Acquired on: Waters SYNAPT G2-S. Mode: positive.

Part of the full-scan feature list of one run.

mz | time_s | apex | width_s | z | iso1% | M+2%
180.525 | 760 | 7.6e2 | 13 | - | - | -
113.941 | 760 | 7.3e2 | 12 | - | - | -
181.828 | 760 | 7.2e2 | 10 | - | - | -
118.244 | 760 | 7.1e2 | 12 | - | - | -
180.379 | 760 | 7.0e2 | 17 | - | - | -
118.370 | 760 | 5.0e2 | 8 | - | - | -
114.066 | 761 | 1.8e3 | 11 | - | - | -
115.734 | 761 | 1.6e3 | 9 | - | - | -
114.117 | 761 | 1.6e3 | 15 | - | - | -
114.096 | 761 | 1.5e3 | 14 | - | - | -
114.175 | 761 | 1.5e3 | 11 | - | - | -
114.218 | 761 | 1.5e3 | 6 | - | - | -
115.719 | 761 | 1.4e3 | 12 | - | - | -
182.702 | 761 | 1.4e3 | 11 | - | - | -
115.857 | 761 | 1.3e3 | 13 | - | - | -
180.390 | 761 | 1.3e3 | 10 | - | - | -
182.547 | 761 | 1.2e3 | 5 | - | - | -
182.675 | 761 | 1.1e3 | 22 | - | - | -
182.639 | 761 | 1.1e3 | 16 | - | - | -
114.043 | 761 | 1.1e3 | 9 | - | - | -
182.910 | 761 | 1.0e3 | 10 | - | - | -
180.462 | 761 | 1.0e3 | 24 | - | - | -
180.438 | 761 | 9.7e2 | 20 | - | - | -
113.960 | 761 | 7.8e2 | 17 | - | - | -
113.947 | 761 | 7.5e2 | 14 | - | - | -
116.682 | 761 | 7.1e2 | 9 | - | - | -
114.211 | 761 | 7.1e2 | 8 | - | - | -
114.280 | 761 | 6.8e2 | 9 | - | - | -
115.213 | 761 | 6.6e2 | 13 | - | - | -
115.021 | 761 | 6.5e2 | 8 | - | - | -
180.410 | 761 | 6.3e2 | 6 | - | - | -
115.580 | 761 | 5.7e2 | 11 | - | - | -
118.406 | 761 | 5.4e2 | 7 | - | - | -
114.126 | 762 | 2.1e3 | 7 | - | - | -
115.841 | 762 | 1.3e3 | 11 | - | - | -
114.020 | 762 | 1.2e3 | 9 | - | - | -
848.464 | 762 | 1.2e3 | 7 | - | - | -
114.104 | 762 | 1.1e3 | 14 | - | - | -
113.988 | 762 | 1.1e3 | 9 | - | - | -
848.365 | 762 | 1.0e3 | 7 | - | - | -
115.611 | 762 | 9.4e2 | 18 | - | - | -
180.533 | 762 | 8.6e2 | 10 | - | - | -
848.648 | 762 | 8.3e2 | 4 | - | - | -
116.707 | 762 | 7.0e2 | 15 | - | - | -
181.803 | 762 | 5.5e2 | 7 | - | - | -
848.510 | 763 | 2.2e3 | 5 | - | - | -
180.469 | 763 | 1.6e3 | 8 | - | - | -
180.424 | 763 | 1.5e3 | 14 | - | - | -
114.071 | 763 | 1.2e3 | 16 | - | - | -
113.983 | 763 | 1.2e3 | 11 | - | - | -
180.538 | 763 | 1.1e3 | 10 | - | - | -
180.575 | 763 | 9.7e2 | 7 | - | - | -
114.142 | 763 | 9.3e2 | 24 | - | - | -
113.999 | 763 | 9.0e2 | 15 | - | - | -
487.156 | 763 | 5.4e2 | 17 | - | - | -
180.432 | 764 | 1.4e3 | 10 | - | - | -
114.038 | 764 | 1.3e3 | 15 | - | - | -
114.006 | 764 | 1.1e3 | 15 | - | - | -
180.592 | 764 | 1.1e3 | 13 | - | - | -
180.545 | 764 | 1.0e3 | 15 | - | - | -
182.207 | 764 | 6.8e2 | 6 | - | - | -
113.929 | 764 | 6.4e2 | 5 | - | - | -
115.551 | 764 | 4.9e2 | 9 | - | - | -
180.495 | 765 | 1.4e3 | 13 | - | - | -
115.728 | 765 | 1.2e3 | 15 | - | - | -
180.363 | 765 | 1.2e3 | 7 | - | - | -
115.367 | 765 | 9.8e2 | 9 | - | - | -
180.632 | 765 | 9.4e2 | 12 | - | - | -
115.188 | 765 | 7.9e2 | 16 | - | - | -
180.513 | 765 | 7.9e2 | 14 | - | - | -
114.163 | 765 | 5.1e2 | 7 | - | - | -
182.891 | 765 | 4.8e2 | 8 | - | - | -
114.158 | 766 | 9.9e2 | 7 | - | - | -
182.653 | 766 | 9.6e2 | 5 | - | - | -
180.628 | 766 | 7.6e2 | 20 | - | - | -
115.099 | 766 | 5.1e2 | 12 | - | - | -
114.048 | 767 | 1.5e3 | 8 | - | - | -
180.565 | 767 | 1.0e3 | 16 | - | - | -
180.506 | 767 | 7.6e2 | 6 | - | - | -
114.147 | 768 | 1.4e3 | 4 | - | - | -
114.061 | 768 | 1.0e3 | 5 | - | - | -
115.638 | 768 | 6.1e2 | 25 | - | - | -
279.092 | 768 | 5.5e2 | 15 | - | - | -
182.197 | 768 | 5.3e2 | 15 | - | - | -
182.535 | 768 | 5.2e2 | 15 | - | - | -
180.370 | 769 | 7.0e2 | 12 | - | - | -
180.530 | 769 | 6.1e2 | 10 | - | - | -
761.218 | 769 | 5.1e2 | 15 | - | - | -
115.579 | 769 | 4.8e2 | 9 | - | - | -
115.704 | 770 | 8.0e2 | 9 | - | - | -
180.401 | 770 | 6.7e2 | 5 | - | - | -
182.858 | 770 | 5.3e2 | 7 | - | - | -
182.013 | 770 | 5.2e2 | 16 | - | - | -
114.031 | 771 | 1.3e3 | 7 | - | - | -
115.558 | 771 | 5.5e2 | 13 | - | - | -
180.312 | 771 | 5.2e2 | 10 | - | - | -
182.545 | 772 | 7.3e2 | 12 | - | - | -
114.171 | 772 | 6.7e2 | 14 | - | - | -
182.057 | 772 | 5.7e2 | 6 | - | - | -
115.716 | 773 | 7.0e2 | 8 | - | - | -
115.847 | 773 | 6.6e2 | 15 | - | - | -
114.200 | 773 | 6.5e2 | 15 | - | - | -
114.152 | 773 | 6.2e2 | 11 | - | - | -
115.234 | 773 | 6.1e2 | 13 | - | - | -
155.069 | 773 | 5.6e2 | 13 | - | - | -
120.566 | 773 | 5.4e2 | 13 | - | - | -
115.695 | 773 | 5.1e2 | 6 | - | - | -
115.408 | 773 | 5.1e2 | 13 | - | - | -
120.601 | 773 | 4.9e2 | 8 | - | - | -
115.255 | 773 | 4.9e2 | 7 | - | - | -
115.277 | 773 | 4.9e2 | 7 | - | - | -
180.499 | 774 | 7.5e2 | 22 | - | - | -
182.724 | 774 | 6.9e2 | 13 | - | - | -
115.749 | 774 | 6.6e2 | 6 | - | - | -
182.653 | 774 | 6.5e2 | 15 | - | - | -
182.716 | 774 | 6.2e2 | 16 | - | - | -
115.869 | 774 | 5.9e2 | 8 | - | - | -
115.596 | 774 | 5.1e2 | 13 | - | - | -
114.037 | 776 | 9.3e2 | 15 | - | - | -
115.647 | 776 | 7.9e2 | 10 | - | - | -
116.690 | 777 | 8.7e2 | 10 | - | - | -
182.645 | 777 | 7.8e2 | 18 | - | - | -
117.102 | 778 | 5.4e2 | 30 | - | - | -
115.839 | 778 | 4.9e2 | 19 | - | - | -
758.220 | 779 | 1.5e3 | 15 | 1 | 74 | -
180.521 | 779 | 7.6e2 | 15 | - | - | -
180.319 | 779 | 5.6e2 | 20 | - | - | -
182.629 | 779 | 5.4e2 | 9 | - | - | -
471.180 | 781 | 5.5e2 | 27 | - | - | -
182.695 | 781 | 5.5e2 | 9 | - | - | -
115.292 | 781 | 5.3e2 | 10 | - | - | -
180.431 | 782 | 9.6e2 | 16 | - | - | -
180.390 | 782 | 8.2e2 | 6 | - | - | -
115.701 | 782 | 7.7e2 | 18 | - | - | -
180.366 | 782 | 5.8e2 | 18 | - | - | -
120.511 | 782 | 4.9e2 | 7 | - | - | -
100.075 | 783 | 1.7e3 | 31 | - | - | -
115.626 | 783 | 6.2e2 | 5 | - | - | -
180.472 | 783 | 5.0e2 | 17 | - | - | -
115.693 | 784 | 7.1e2 | 4 | - | - | -
180.532 | 784 | 5.9e2 | 8 | - | - | -
115.346 | 784 | 5.3e2 | 13 | - | - | -
810.371 | 785 | 7.2e2 | 5 | - | - | -
114.025 | 785 | 7.1e2 | 23 | - | - | -
114.104 | 785 | 7.0e2 | 8 | - | - | -
182.679 | 785 | 6.1e2 | 9 | - | - | -
115.764 | 785 | 5.4e2 | 6 | - | - | -
115.769 | 786 | 9.1e2 | 10 | - | - | -
115.723 | 786 | 7.8e2 | 13 | - | - | -
114.155 | 786 | 7.0e2 | 14 | - | - | -
115.744 | 786 | 5.0e2 | 7 | - | - | -
115.730 | 787 | 9.0e2 | 7 | - | - | -
685.205 | 787 | 8.7e2 | 5 | - | - | -
113.995 | 787 | 8.7e2 | 19 | - | - | -
401.119 | 787 | 8.3e2 | 34 | - | - | -
115.356 | 787 | 7.3e2 | 9 | - | - | -
180.354 | 787 | 5.7e2 | 15 | - | - | -
182.750 | 787 | 4.9e2 | 27 | - | - | -
114.041 | 788 | 9.9e2 | 11 | - | - | -
140.001 | 788 | 6.2e2 | 11 | - | - | -
182.650 | 788 | 6.2e2 | 7 | - | - | -
182.091 | 788 | 5.7e2 | 7 | - | - | -
115.380 | 788 | 5.7e2 | 6 | - | - | -
115.834 | 789 | 5.5e2 | 10 | - | - | -
182.761 | 789 | 4.9e2 | 12 | - | - | -
115.825 | 790 | 6.2e2 | 10 | - | - | -
426.735 | 792 | 8.2e2 | 14 | - | - | -
115.653 | 792 | 7.3e2 | 10 | - | - | -
115.749 | 792 | 7.2e2 | 14 | - | - | -
182.757 | 792 | 6.5e2 | 18 | - | - | -
180.484 | 792 | 5.1e2 | 8 | - | - | -
115.926 | 792 | 4.9e2 | 12 | - | - | -
113.987 | 793 | 6.5e2 | 6 | - | - | -
115.705 | 793 | 6.0e2 | 9 | - | - | -
120.634 | 793 | 5.6e2 | 10 | - | - | -
180.389 | 793 | 5.3e2 | 14 | - | - | -
180.324 | 793 | 5.1e2 | 9 | - | - | -
115.761 | 794 | 9.8e2 | 9 | - | - | -
114.028 | 794 | 7.0e2 | 8 | - | - | -
114.120 | 795 | 1.0e3 | 13 | - | - | -
114.100 | 795 | 5.2e2 | 10 | - | - | -
115.311 | 795 | 5.2e2 | 22 | - | - | -
114.158 | 795 | 5.0e2 | 7 | - | - | -
182.785 | 796 | 8.9e2 | 8 | - | - | -
114.002 | 796 | 5.7e2 | 17 | - | - | -
182.815 | 796 | 5.6e2 | 11 | - | - | -
180.400 | 796 | 5.1e2 | 11 | - | - | -
115.808 | 796 | 5.0e2 | 23 | - | - | -
115.785 | 797 | 6.6e2 | 9 | - | - | -
180.418 | 797 | 6.4e2 | 11 | - | - | -
115.341 | 797 | 6.0e2 | 24 | - | - | -
115.838 | 797 | 5.6e2 | 17 | - | - | -
180.442 | 797 | 5.4e2 | 23 | - | - | -
115.741 | 798 | 6.0e2 | 11 | - | - | -
182.744 | 798 | 5.0e2 | 8 | - | - | -
116.655 | 799 | 5.0e2 | 9 | - | - | -
113.973 | 799 | 4.9e2 | 8 | - | - | -
114.083 | 800 | 7.1e2 | 23 | - | - | -
182.548 | 800 | 7.1e2 | 4 | - | - | -
115.870 | 800 | 6.8e2 | 8 | - | - | -
182.652 | 800 | 6.5e2 | 11 | - | - | -
114.206 | 800 | 6.3e2 | 14 | - | - | -
180.422 | 800 | 5.7e2 | 10 | - | - | -
113.961 | 800 | 5.1e2 | 5 | - | - | -
115.699 | 801 | 6.7e2 | 29 | - | - | -
182.706 | 801 | 5.1e2 | 9 | - | - | -
114.011 | 802 | 9.5e2 | 18 | - | - | -
180.433 | 802 | 6.4e2 | 11 | - | - | -
180.528 | 802 | 6.4e2 | 9 | - | - | -
180.343 | 802 | 5.5e2 | 10 | - | - | -
114.094 | 803 | 9.4e2 | 26 | - | - | -
182.712 | 803 | 5.7e2 | 11 | - | - | -
115.634 | 803 | 5.6e2 | 12 | - | - | -
180.514 | 803 | 5.3e2 | 14 | - | - | -
115.677 | 804 | 7.0e2 | 15 | - | - | -
115.319 | 804 | 5.6e2 | 14 | - | - | -
114.147 | 804 | 5.2e2 | 13 | - | - | -
114.120 | 805 | 1.0e3 | 7 | - | - | -
115.713 | 805 | 5.6e2 | 19 | - | - | -
114.037 | 806 | 9.1e2 | 12 | - | - | -
115.360 | 808 | 7.8e2 | 7 | - | - | -
182.684 | 808 | 6.8e2 | 7 | - | - | -
182.641 | 808 | 6.2e2 | 12 | - | - | -
114.025 | 809 | 9.0e2 | 11 | - | - | -
115.810 | 809 | 8.6e2 | 16 | - | - | -
115.720 | 809 | 8.0e2 | 14 | - | - | -
115.768 | 809 | 7.9e2 | 11 | - | - | -
115.754 | 809 | 7.3e2 | 12 | - | - | -
115.748 | 810 | 1.0e3 | 9 | - | - | -
115.356 | 810 | 9.8e2 | 8 | - | - | -
114.073 | 810 | 7.4e2 | 18 | - | - | -
114.055 | 810 | 7.3e2 | 14 | - | - | -
114.033 | 810 | 6.5e2 | 25 | - | - | -
115.691 | 810 | 6.5e2 | 4 | - | - | -
375.096 | 810 | 6.0e2 | 30 | - | - | -
180.497 | 810 | 5.8e2 | 10 | - | - | -
834.233 | 810 | 5.6e2 | 47 | - | - | -
115.605 | 810 | 5.2e2 | 8 | - | - | -
155.070 | 810 | 5.0e2 | 25 | - | - | -
115.684 | 811 | 1.1e3 | 8 | - | - | -
115.707 | 811 | 1.0e3 | 3 | - | - | -
115.646 | 811 | 8.1e2 | 9 | - | - | -
114.063 | 811 | 8.0e2 | 9 | - | - | -
180.600 | 811 | 7.2e2 | 16 | - | - | -
114.172 | 811 | 7.0e2 | 18 | - | - | -
182.765 | 811 | 6.9e2 | 10 | - | - | -
114.179 | 811 | 6.7e2 | 10 | - | - | -
115.337 | 811 | 5.5e2 | 14 | - | - | -
114.110 | 812 | 1.0e3 | 15 | - | - | -
115.611 | 812 | 5.7e2 | 9 | - | - | -
180.511 | 812 | 4.9e2 | 14 | - | - | -
114.143 | 813 | 1.1e3 | 10 | - | - | -
114.105 | 813 | 6.9e2 | 31 | - | - | -
115.626 | 813 | 6.3e2 | 27 | - | - | -
114.077 | 813 | 5.9e2 | 12 | - | - | -
114.164 | 813 | 5.0e2 | 10 | - | - | -
659.226 | 814 | 6.1e2 | 18 | - | - | -
182.082 | 814 | 6.1e2 | 33 | - | - | -
182.705 | 814 | 6.0e2 | 8 | - | - | -
115.296 | 814 | 5.5e2 | 6 | - | - | -
114.009 | 814 | 5.4e2 | 9 | - | - | -
115.902 | 814 | 5.1e2 | 17 | - | - | -
113.971 | 814 | 5.1e2 | 11 | - | - | -
115.882 | 814 | 5.0e2 | 23 | - | - | -
182.620 | 815 | 8.2e2 | 15 | - | - | -
114.048 | 815 | 6.1e2 | 31 | - | - | -
115.775 | 815 | 5.0e2 | 16 | - | - | -
114.116 | 816 | 8.2e2 | 25 | - | - | -
724.336 | 816 | 7.3e2 | 21 | - | - | -
114.151 | 816 | 6.7e2 | 6 | - | - | -
115.735 | 816 | 6.6e2 | 34 | - | - | -
180.429 | 816 | 6.4e2 | 14 | - | - | -
115.791 | 816 | 4.9e2 | 7 | - | - | -
182.610 | 817 | 8.4e2 | 9 | - | - | -
114.134 | 817 | 8.3e2 | 13 | - | - | -
115.835 | 817 | 7.0e2 | 11 | - | - | -
115.711 | 817 | 6.5e2 | 11 | - | - | -
114.088 | 817 | 6.4e2 | 13 | - | - | -
115.650 | 817 | 6.2e2 | 12 | - | - | -
115.729 | 817 | 6.0e2 | 16 | - | - | -
116.571 | 817 | 5.9e2 | 9 | - | - | -
115.257 | 817 | 5.4e2 | 5 | - | - | -
182.795 | 817 | 5.3e2 | 19 | - | - | -
115.281 | 817 | 4.9e2 | 10 | - | - | -
638.298 | 818 | 6.6e2 | 20 | - | - | -
126.054 | 818 | 5.0e2 | 39 | - | - | -
114.058 | 819 | 7.8e2 | 7 | - | - | -
114.022 | 819 | 6.9e2 | 12 | - | - | -
115.670 | 819 | 5.9e2 | 10 | - | - | -
115.704 | 819 | 5.1e2 | 9 | - | - | -
401.119 | 821 | 1.5e3 | 30 | - | - | -
100.075 | 821 | 9.3e2 | 40 | - | - | -
471.182 | 821 | 7.5e2 | 30 | - | - | -
114.093 | 821 | 6.4e2 | 5 | - | - | -
115.892 | 821 | 5.7e2 | 9 | - | - | -
359.122 | 823 | 7.3e2 | 34 | - | - | -
149.025 | 823 | 7.2e2 | 18 | - | - | -
299.109 | 824 | 2.3e3 | 33 | 1 | 19 | -
385.145 | 824 | 1.3e3 | 26 | 1 | 34 | -
492.251 | 824 | 9.8e2 | 7 | 2 | 55 | -
659.228 | 824 | 6.0e2 | 14 | - | - | -
643.255 | 824 | 4.9e2 | 32 | - | - | -
315.083 | 825 | 2.0e3 | 27 | - | - | -
487.155 | 825 | 1.4e3 | 14 | - | - | -
573.191 | 825 | 9.4e2 | 25 | - | - | -
557.218 | 825 | 9.1e2 | 15 | - | - | -
254.101 | 826 | 6.5e2 | 23 | - | - | -
226.107 | 830 | 1.8e3 | 25 | - | - | -
136.061 | 830 | 9.0e2 | 22 | - | - | -
283.128 | 830 | 5.4e2 | 15 | - | - | -
236.148 | 831 | 5.9e2 | 27 | - | - | -
764.637 | 833 | 6.9e2 | 18 | - | - | -
156.065 | 835 | 5.0e2 | 10 | - | - | -
612.179 | 836 | 1.0e3 | 17 | - | - | -
837.242 | 840 | 1.5e3 | 7 | - | - | -
799.245 | 840 | 5.7e2 | 13 | - | - | -
779.148 | 840 | 5.0e2 | 15 | - | - | -
781.146 | 841 | 5.0e2 | 16 | - | - | -
487.505 | 842 | 1.6e3 | 26 | 1 | 20 | -
665.584 | 842 | 6.7e2 | 20 | - | - | -
429.087 | 848 | 7.2e2 | 35 | - | - | -
341.017 | 851 | 1.3e3 | 36 | - | - | -
266.999 | 855 | 6.9e2 | 40 | 1 | 29 | -
268.977 | 855 | 4.9e2 | 52 | - | - | -
282.051 | 859 | 6.3e2 | 27 | - | - | -
342.017 | 859 | 5.3e2 | 27 | - | - | -
207.032 | 860 | 6.1e2 | 23 | - | - | -
542.563 | 860 | 5.8e2 | 22 | 1 | 48 | -
439.170 | 860 | 4.9e2 | 17 | - | - | -
570.595 | 861 | 1.4e3 | 24 | - | - | -
806.717 | 861 | 5.2e2 | 5 | 1 | 38 | -
355.069 | 862 | 2.0e3 | 186 | - | - | -
281.051 | 863 | 2.0e3 | 47 | - | - | -
794.719 | 863 | 6.0e2 | 17 | - | - | -
326.965 | 865 | 7.0e2 | 33 | - | - | -
820.735 | 865 | 6.9e2 | 21 | - | - | -
808.734 | 865 | 6.5e2 | 18 | - | - | -
357.067 | 865 | 5.3e2 | 34 | - | - | -
503.105 | 866 | 7.2e2 | 29 | 1 | 33 | 18
571.598 | 866 | 6.3e2 | 29 | - | - | -
666.581 | 866 | 6.2e2 | 11 | - | - | -
824.763 | 866 | 5.1e2 | 7 | - | - | -
691.603 | 867 | 4.9e2 | 11 | - | - | -
415.035 | 868 | 1.2e3 | 47 | - | - | -
834.751 | 868 | 5.8e2 | 16 | - | - | -
794.725 | 868 | 5.7e2 | 9 | 1 | 42 | -
522.595 | 869 | 1.3e3 | 31 | - | - | -
822.749 | 869 | 8.3e2 | 13 | 1 | 48 | -
810.746 | 869 | 7.5e2 | 7 | 1 | 40 | -
796.734 | 869 | 7.4e2 | 15 | 1 | 47 | -
821.739 | 869 | 4.9e2 | 19 | - | - | -
810.758 | 870 | 5.7e2 | 17 | - | - | -
796.740 | 871 | 6.7e2 | 16 | - | - | -
848.768 | 871 | 5.8e2 | 18 | - | - | -
824.767 | 873 | 5.1e2 | 20 | 1 | 55 | -
836.238 | 875 | 8.2e2 | 9 | - | - | -
822.755 | 880 | 5.2e2 | 14 | - | - | -
665.580 | 883 | 1.7e3 | 73 | - | - | -
779.149 | 884 | 5.8e2 | 21 | - | - | -
691.596 | 886 | 6.6e2 | 55 | - | - | -
552.635 | 889 | 9.2e2 | 11 | - | - | -
824.770 | 889 | 5.2e2 | 10 | - | - | -
279.092 | 892 | 6.5e2 | 25 | - | - | -
779.151 | 895 | 6.2e2 | 17 | 1 | 79 | -
416.036 | 895 | 5.7e2 | 7 | - | - | -
552.633 | 897 | 7.7e2 | 37 | - | - | -
285.336 | 899 | 6.1e2 | 7 | - | - | -
666.584 | 900 | 8.6e2 | 21 | 1 | 41 | -
707.134 | 906 | 4.8e2 | 12 | - | - | -
339.373 | 910 | 8.3e2 | 29 | 1 | 22 | -
779.155 | 917 | 6.6e2 | 18 | - | - | -
763.216 | 919 | 6.9e2 | 14 | - | - | -
241.272 | 922 | 7.5e2 | 41 | - | - | -
416.035 | 923 | 4.9e2 | 9 | - | - | -
258.279 | 926 | 5.5e2 | 42 | - | - | -
356.070 | 929 | 8.0e2 | 40 | 1 | 35 | 25
537.163 | 931 | 1.1e3 | 45 | - | - | -
169.133 | 932 | 6.8e2 | 27 | - | - | -
401.215 | 934 | 5.4e2 | 22 | - | - | -
837.242 | 935 | 6.1e2 | 17 | - | - | -
171.149 | 941 | 6.0e2 | 17 | - | - | -
836.223 | 941 | 5.3e2 | 10 | - | - | -
376.356 | 945 | 5.3e2 | 4 | - | - | -
781.148 | 947 | 5.9e2 | 32 | - | - | -
133.063 | 951 | 5.4e2 | 8 | - | - | -
528.512 | 953 | 6.6e2 | 27 | 1 | 39 | -
269.303 | 954 | 8.4e2 | 63 | - | - | -
212.237 | 954 | 5.4e2 | 9 | - | - | -
691.596 | 954 | 5.2e2 | 15 | - | - | -
402.407 | 954 | 5.0e2 | 14 | - | - | -
665.580 | 956 | 1.1e3 | 49 | - | - | -
285.334 | 956 | 9.4e2 | 63 | - | - | -
150.112 | 956 | 6.6e2 | 55 | - | - | -
297.143 | 956 | 5.6e2 | 9 | - | - | -
169.133 | 957 | 6.3e2 | 28 | - | - | -
194.153 | 958 | 6.0e2 | 44 | - | - | -
124.087 | 959 | 6.7e2 | 33 | - | - | -
782.149 | 963 | 5.1e2 | 21 | - | - | -
613.180 | 966 | 1.9e3 | 114 | - | - | -
799.242 | 966 | 5.5e2 | 27 | - | - | -
